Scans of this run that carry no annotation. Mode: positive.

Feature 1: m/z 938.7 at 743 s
'770.4' '9'
'665.8' '25'
'664.8' '100'
'646.8' '24'
'632.8' '9'
'628.9' '30'
'620.9' '39'
'615.8' '10'
'614.8' '36'
'606.9' '13'
'605.9' '9'
'604.9' '11'
'588.9' '19'
'584.9' '10'
'572.2' '8'
'571.9' '16'
'570.9' '16'
'569.9' '12'
'566.6' '10'
'552.9' '10'
'540.9' '9'
'535.9' '9'
'522.3' '9'
'498.6' '12'
'430.7' '9'
'362.7' '25'
'226.8' '41'
'158.9' '21'

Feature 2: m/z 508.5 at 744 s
'508.5' '10'
'508.4' '6'
'508.3' '100'
'508.2' '7'
'507.0' '6'
'506.5' '6'
'506.3' '13'
'505.5' '9'
'505.0' '6'
'469.1' '6'
'466.2' '6'
'449.5' '6'
'442.0' '12'
'441.1' '6'
'371.0' '12'
'331.5' '7'
'331.0' '7'
'284.0' '7'
'277.0' '6'
'271.0' '8'
'264.7' '7'
'256.1' '6'
'254.4' '7'
'243.8' '7'
'226.8' '7'
'214.1' '9'
'158.9' '8'
'135.0' '8'

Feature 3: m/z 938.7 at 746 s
'770.4' '9'
'666.8' '9'
'665.8' '27'
'664.8' '100'
'647.8' '14'
'646.8' '25'
'634.5' '13'
'628.9' '27'
'620.9' '9'
'615.8' '12'
'614.8' '45'
'606.9' '16'
'604.9' '9'
'588.9' '17'
'584.9' '25'
'578.9' '8'
'570.9' '52'
'568.9' '8'
'566.6' '9'
'562.9' '9'
'540.9' '10'
'512.9' '11'
'508.9' '10'
'498.6' '10'
'430.7' '21'
'362.7' '10'
'352.7' '8'
'226.8' '37'

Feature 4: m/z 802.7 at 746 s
'800.4' '11'
'799.2' '9'
'770.4' '9'
'702.5' '9'
'692.4' '10'
'671.0' '10'
'666.5' '9'
'638.5' '9'
'634.5' '22'
'566.6' '12'
'498.6' '30'
'430.7' '51'
'422.6' '15'
'366.7' '11'
'352.9' '9'
'352.6' '8'
'342.6' '10'
'294.8' '16'
'276.9' '8'
'258.9' '11'
'242.8' '9'
'226.9' '9'
'226.8' '100'
'226.7' '10'
'217.0' '8'
'158.9' '9'
'90.9' '9'
'59.0' '9'

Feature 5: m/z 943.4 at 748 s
'667.8' '15'
'666.8' '31'
'665.8' '41'
'664.8' '100'
'647.9' '10'
'646.8' '16'
'629.9' '23'
'628.9' '18'
'620.9' '15'
'616.8' '12'
'614.8' '19'
'606.9' '15'
'605.9' '12'
'585.9' '10'
'584.9' '27'
'572.9' '12'
'570.9' '27'
'566.6' '15'
'541.0' '12'
'534.9' '11'
'522.3' '14'
'508.9' '13'
'498.6' '13'
'466.3' '18'
'430.7' '33'
'362.7' '16'
'226.8' '39'
'158.9' '12'

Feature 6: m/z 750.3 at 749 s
'750.1' '8'
'748.4' '8'
'747.4' '17'
'746.4' '19'
'716.2' '7'
'712.1' '8'
'712.0' '26'
'711.0' '40'
'710.0' '38'
'709.0' '100'
'706.4' '9'
'695.0' '21'
'686.0' '8'
'654.0' '7'
'486.8' '9'
'467.3' '8'
'466.3' '9'
'459.7' '8'
'432.2' '9'
'430.7' '13'
'428.9' '8'
'388.6' '14'
'379.7' '12'
'362.7' '8'
'244.9' '8'
'226.8' '16'
'184.8' '7'
'146.1' '11'

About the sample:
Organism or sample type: Cyanobacteria
Instrument: maXis
Preparation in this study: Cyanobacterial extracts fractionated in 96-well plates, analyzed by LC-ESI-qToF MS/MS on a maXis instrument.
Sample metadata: method: LC-ESI-qToF MS/MS, maXis
Study: Cyanobacteria
